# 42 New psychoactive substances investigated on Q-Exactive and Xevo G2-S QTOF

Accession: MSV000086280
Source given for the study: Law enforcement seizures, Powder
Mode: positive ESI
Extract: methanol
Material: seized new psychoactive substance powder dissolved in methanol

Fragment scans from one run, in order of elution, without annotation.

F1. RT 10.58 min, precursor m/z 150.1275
mass/charge|Relative intensity
59.050|11
68.983|17
73.066|13
82.014|68
86.994|78
89.060|446
100.025|235
105.004|102
107.072|14
110.011|57
118.035|86
123.042|14
128.019|518
129.022|46
130.087|10
133.087|11
134.062|53
134.098|13
135.106|36
146.030|121
148.114|43
150.128|999

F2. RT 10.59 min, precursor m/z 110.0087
mass/charge|Relative intensity
69.046|604
70.066|264
81.071|147
108.081|999

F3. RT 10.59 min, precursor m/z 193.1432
mass/charge|Relative intensity
59.050|82
68.984|36
82.014|67
86.993|78
89.060|42
100.025|181
101.027|30
102.022|36
105.004|95
110.009|144
111.012|21
112.007|30
118.035|47
128.019|999
129.022|190
130.017|212
146.030|232
147.031|44
148.029|51
151.035|106
152.037|25
153.033|28

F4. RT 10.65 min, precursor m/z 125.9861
mass/charge|Relative intensity
81.071|49
83.050|25
83.062|27
84.961|39
92.118|22
109.077|45
118.148|21
124.078|145
124.087|999

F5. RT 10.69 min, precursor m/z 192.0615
mass/charge|Relative intensity
59.050|78
68.984|30
82.014|59
86.994|79
100.025|161
101.027|22
105.004|84
110.009|112
111.012|15
112.008|16
118.035|50
123.016|14
128.019|999
129.020|160
130.018|101
146.030|238
147.033|39
148.029|23
151.035|101
152.037|20
153.035|14
169.048|16

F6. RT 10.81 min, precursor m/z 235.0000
mass/charge|Relative intensity
56.022|61
89.879|93
101.060|481
125.035|73
152.950|468
170.958|999
191.025|108
192.083|133
193.975|90
194.097|767
217.109|105

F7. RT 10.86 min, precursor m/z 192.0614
mass/charge|Relative intensity
59.050|87
68.984|29
82.015|51
86.994|73
100.025|152
101.027|19
102.023|13
105.005|90
106.006|14
110.010|133
111.012|16
112.008|13
118.037|56
128.019|999
129.022|165
130.019|116
146.030|257
147.033|44
148.029|24
151.035|116
152.039|21
169.048|13

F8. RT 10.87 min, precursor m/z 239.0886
mass/charge|Relative intensity
89.061|122
106.044|25
127.112|28
151.077|46
164.085|60
177.094|34
179.109|153
193.123|208
194.099|196
194.129|54
195.101|63
206.130|305
207.136|52
221.154|999
222.160|150
237.105|120
237.143|37

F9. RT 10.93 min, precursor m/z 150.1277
mass/charge|Relative intensity
59.050|11
68.983|31
73.066|16
82.015|55
86.993|59
89.060|416
100.025|161
101.027|9
105.005|83
107.072|9
110.010|41
118.035|84
123.041|8
123.966|9
128.020|439
129.022|27
134.060|68
134.098|12
135.106|19
146.030|115
148.114|40
150.128|999

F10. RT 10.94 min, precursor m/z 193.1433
mass/charge|Relative intensity
59.050|88
68.984|30
82.014|63
86.994|91
89.060|41
100.025|171
101.027|24
102.023|34
105.004|82
110.009|137
111.011|25
112.007|31
118.035|61
128.019|999
129.022|184
130.017|203
146.030|234
147.031|46
148.027|49
151.035|105
153.035|26
169.048|21

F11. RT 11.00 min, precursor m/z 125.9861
mass/charge|Relative intensity
52.893|14
58.067|19
63.886|19
81.071|83
83.061|36
84.046|24
93.948|19
106.067|21
109.078|24
124.041|32
124.078|138
124.087|999

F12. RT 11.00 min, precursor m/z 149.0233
mass/charge|Relative intensity
59.050|16
64.928|224
68.983|13
73.066|19
82.015|23
82.939|15
86.994|47
87.045|21
89.060|208
100.025|119
105.005|65
105.955|42
118.036|24
121.030|12
123.965|999
124.970|51
128.019|242
134.062|20
135.106|41
146.031|47
146.980|78
149.025|56

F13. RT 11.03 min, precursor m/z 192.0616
mass/charge|Relative intensity
59.050|111
68.984|46
82.014|88
86.994|116
100.025|220
101.027|35
102.023|23
105.004|130
106.006|19
110.010|139
111.011|20
118.035|76
119.038|18
128.019|999
129.022|158
130.019|125
146.030|227
147.031|32
148.029|28
151.035|95
152.039|19
169.048|16

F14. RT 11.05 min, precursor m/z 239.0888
mass/charge|Relative intensity
52.969|20
59.051|32
89.056|26
89.061|123
90.978|48
103.076|29
136.058|34
151.077|50
178.104|41
179.109|126
193.123|240
194.097|184
195.101|35
206.131|261
221.154|999
222.158|180
237.106|34
239.091|92

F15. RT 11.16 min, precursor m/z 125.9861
mass/charge|Relative intensity
55.975|14
81.071|32
83.062|24
92.118|34
109.077|20
124.078|131
124.087|999

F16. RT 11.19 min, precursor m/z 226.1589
mass/charge|Relative intensity
59.090|20
72.052|20
84.961|27
90.977|999
93.071|30
100.113|39
109.103|35
113.965|36
114.958|36
116.973|32
117.980|185
119.976|31
158.965|86
161.972|124
163.966|42
226.159|784

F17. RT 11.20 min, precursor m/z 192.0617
mass/charge|Relative intensity
59.050|85
68.983|37
82.014|89
86.994|113
87.045|11
100.025|231
101.027|22
102.023|25
105.004|120
110.010|138
112.008|11
118.035|62
123.042|11
128.020|999
129.022|164
130.017|96
146.030|208
147.033|33
148.029|25
151.035|140
153.035|11
169.047|12

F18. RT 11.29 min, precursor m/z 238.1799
mass/charge|Relative intensity
89.061|63
92.118|24
121.066|28
133.088|18
135.082|16
151.077|104
164.084|118
177.094|70
179.109|161
180.114|19
191.108|24
192.084|61
193.125|278
194.097|277
194.128|33
195.102|31
206.134|320
207.137|67
221.134|76
221.157|999
222.137|26
222.161|206

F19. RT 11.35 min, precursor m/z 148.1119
mass/charge|Relative intensity
64.928|181
105.955|49
122.971|15
123.965|999
124.969|16
133.961|13
135.106|30
148.112|286

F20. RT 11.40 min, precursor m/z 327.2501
mass/charge|Relative intensity
92.115|46
92.120|57
95.050|60
98.985|999
107.050|45
174.994|73
268.096|145
285.100|166
327.250|466

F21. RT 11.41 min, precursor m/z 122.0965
mass/charge|Relative intensity
122.097|999

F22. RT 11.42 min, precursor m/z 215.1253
mass/charge|Relative intensity
88.077|138
92.118|49
92.966|43
141.853|40
173.082|54
181.125|155
213.144|142
215.125|999

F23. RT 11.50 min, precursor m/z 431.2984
mass/charge|Relative intensity
90.977|999
91.056|31
92.117|30
98.953|34
135.082|39
141.951|29
158.964|410
163.113|36
165.092|35
175.077|38
176.086|146
190.100|142
191.106|351
192.113|59
193.122|614
194.127|110
218.134|59
226.952|534
233.154|642
234.161|152
431.304|48

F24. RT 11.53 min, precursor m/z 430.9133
mass/charge|Relative intensity
90.977|72
91.055|17
105.070|29
121.065|41
123.081|27
131.086|21
133.101|24
135.081|88
158.964|33
163.112|83
165.128|36
181.122|16
192.114|19
193.094|14
193.122|999
194.126|154
205.122|27
207.138|16
218.130|23
226.951|34
233.154|91
234.157|17

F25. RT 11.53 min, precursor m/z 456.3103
mass/charge|Relative intensity
89.060|102
121.065|43
133.086|47
135.080|40
162.068|42
162.091|63
163.114|32
175.075|50
177.091|77
192.115|56
193.123|197
204.118|68
204.141|38
207.138|281
208.142|42
216.115|62
217.123|78
219.138|112
236.165|136
239.149|90
259.169|114
456.311|999

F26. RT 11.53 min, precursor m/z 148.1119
mass/charge|Relative intensity
64.928|218
82.939|23
105.954|65
121.967|18
123.965|999
124.969|31
135.106|25
148.112|332

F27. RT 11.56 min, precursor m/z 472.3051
mass/charge|Relative intensity
123.044|39
151.077|49
165.094|183
178.065|209
179.014|37
192.081|248
193.086|349
193.125|137
206.133|138
207.124|36
207.141|202
221.154|266
235.133|999
236.140|150
236.167|74
472.305|328

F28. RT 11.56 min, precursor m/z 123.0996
mass/charge|Relative intensity
83.061|201
123.101|999

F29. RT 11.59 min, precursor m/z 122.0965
mass/charge|Relative intensity
122.097|999

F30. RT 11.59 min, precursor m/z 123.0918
mass/charge|Relative intensity
83.061|119
123.093|999

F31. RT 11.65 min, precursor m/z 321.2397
mass/charge|Relative intensity
81.071|49
95.003|53
120.883|57
127.031|51
184.891|88
197.192|62
319.228|115
321.240|999

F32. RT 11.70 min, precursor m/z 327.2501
mass/charge|Relative intensity
57.071|47
60.046|27
62.894|30
74.098|46
81.035|66
81.072|38
95.051|83
98.985|999
137.061|47
160.015|37
174.995|50
260.183|39
293.215|64
325.241|49
327.252|734

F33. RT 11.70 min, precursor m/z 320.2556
mass/charge|Relative intensity
57.071|26
73.035|24
81.071|30
83.087|29
92.117|35
95.087|90
107.072|26
109.102|35
124.040|24
124.049|25
184.891|89
197.192|45
284.295|27
320.257|999

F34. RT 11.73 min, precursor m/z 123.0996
mass/charge|Relative intensity
83.061|320
123.101|999

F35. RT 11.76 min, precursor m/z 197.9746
mass/charge|Relative intensity
57.035|12
57.071|13
62.008|10
62.983|91
69.071|11
70.954|11
72.045|16
74.097|368
83.087|27
90.977|999
95.087|14
100.076|127
121.103|17
129.989|57
139.113|12
151.879|13
153.835|12
158.156|28

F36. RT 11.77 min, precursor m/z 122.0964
mass/charge|Relative intensity
83.062|9
122.097|999

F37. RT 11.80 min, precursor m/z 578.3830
mass/charge|Relative intensity
58.916|13
121.067|22
135.082|27
163.112|999
164.117|95
254.213|20
341.211|522
342.215|156
508.132|19

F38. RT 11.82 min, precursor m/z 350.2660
mass/charge|Relative intensity
57.071|129
74.098|156
89.061|999
151.099|681

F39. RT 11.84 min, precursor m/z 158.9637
mass/charge|Relative intensity
72.082|130
90.977|999
92.119|60
111.083|16
113.109|21

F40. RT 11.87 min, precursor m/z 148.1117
mass/charge|Relative intensity
64.928|213
105.955|74
123.965|999
124.969|29
135.106|29
148.112|512

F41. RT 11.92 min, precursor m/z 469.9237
mass/charge|Relative intensity
73.065|46
89.060|457
90.977|593
92.118|120
129.988|999
133.088|254
136.107|51
157.181|53
158.966|212
197.977|113
226.955|232
239.151|181
265.962|643
270.859|62

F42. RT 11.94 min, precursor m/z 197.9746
mass/charge|Relative intensity
62.983|99
72.046|12
74.097|337
90.977|999
100.076|132
121.103|11
129.988|80
158.155|19
158.966|12

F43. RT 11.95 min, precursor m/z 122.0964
mass/charge|Relative intensity
83.062|8
122.097|999

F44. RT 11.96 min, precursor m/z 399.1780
mass/charge|Relative intensity
57.069|18
57.071|91
62.953|18
69.046|23
69.071|16
71.087|34
74.098|27
95.017|123
95.087|21
111.012|21
113.044|18
296.264|45
296.295|999
297.299|259
310.314|29
397.325|200
399.179|225

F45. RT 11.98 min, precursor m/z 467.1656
mass/charge|Relative intensity
74.098|32
89.060|295
92.115|40
133.087|61
142.940|167
211.209|62
239.151|58
283.177|62
283.872|28
399.179|999
400.183|300

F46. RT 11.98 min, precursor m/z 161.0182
mass/charge|Relative intensity
59.992|34
65.971|38
72.046|43
72.082|146
80.949|73
90.977|999
117.995|43
146.086|226

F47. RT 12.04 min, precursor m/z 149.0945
mass/charge|Relative intensity
66.035|27
67.030|999
68.033|37
68.038|24
68.050|43
69.046|25
81.045|15
107.061|83
108.069|363
109.040|17
109.064|20
109.071|11
109.076|36
121.064|11
122.071|24
141.053|23
149.094|71

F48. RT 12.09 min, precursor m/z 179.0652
mass/charge|Relative intensity
56.014|16
68.050|41
69.046|26
95.061|218
96.056|28
96.064|18
97.040|44
110.072|31
120.056|46
137.060|11
137.082|999
138.086|67
152.082|11
161.082|35

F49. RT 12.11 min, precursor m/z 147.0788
mass/charge|Relative intensity
66.035|40
67.030|999
68.050|33
105.045|54
106.041|14
106.053|12
107.061|92
108.069|458
109.077|14
125.071|13
147.079|98

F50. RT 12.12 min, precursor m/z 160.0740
mass/charge|Relative intensity
52.019|14
66.035|38
67.030|16
68.050|302
79.030|475
80.033|14
80.037|11
93.045|280
94.048|12
95.061|21
96.045|24
111.056|16
118.040|23
119.060|23
120.056|999
121.065|105
133.064|27
134.072|28
138.066|57
160.074|34

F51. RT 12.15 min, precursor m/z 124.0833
mass/charge|Relative intensity
82.053|999
83.056|61
83.061|106
84.056|49
124.087|789

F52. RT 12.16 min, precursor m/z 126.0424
mass/charge|Relative intensity
82.053|60
83.057|84
83.062|237
84.056|475
85.061|11
124.087|999

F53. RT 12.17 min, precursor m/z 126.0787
mass/charge|Relative intensity
82.054|55
83.057|98
83.062|211
84.056|648
85.054|10
85.060|12
124.087|999

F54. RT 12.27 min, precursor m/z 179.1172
mass/charge|Relative intensity
68.050|45
69.046|18
95.061|250
96.056|15
96.064|17
110.072|34
120.056|45
137.082|999
138.086|77
161.082|42

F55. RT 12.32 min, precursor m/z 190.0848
mass/charge|Relative intensity
63.035|24
64.983|21
66.035|39
67.030|373
73.927|24
80.038|55
91.030|38
107.062|106
108.057|29
120.057|56
121.064|269
132.057|48
141.067|68
148.064|37
148.077|62
148.089|121
149.082|999
173.084|34
186.912|29

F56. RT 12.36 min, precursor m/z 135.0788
mass/charge|Relative intensity
52.019|10
53.027|12
54.035|39
55.030|13
55.043|11
67.031|27
67.043|26
68.038|32
68.051|37
69.046|23
82.054|26
83.025|25
84.032|109
93.045|999
94.053|855
95.057|26
95.061|165
96.057|31
107.050|13
108.069|24
120.057|12
135.079|716
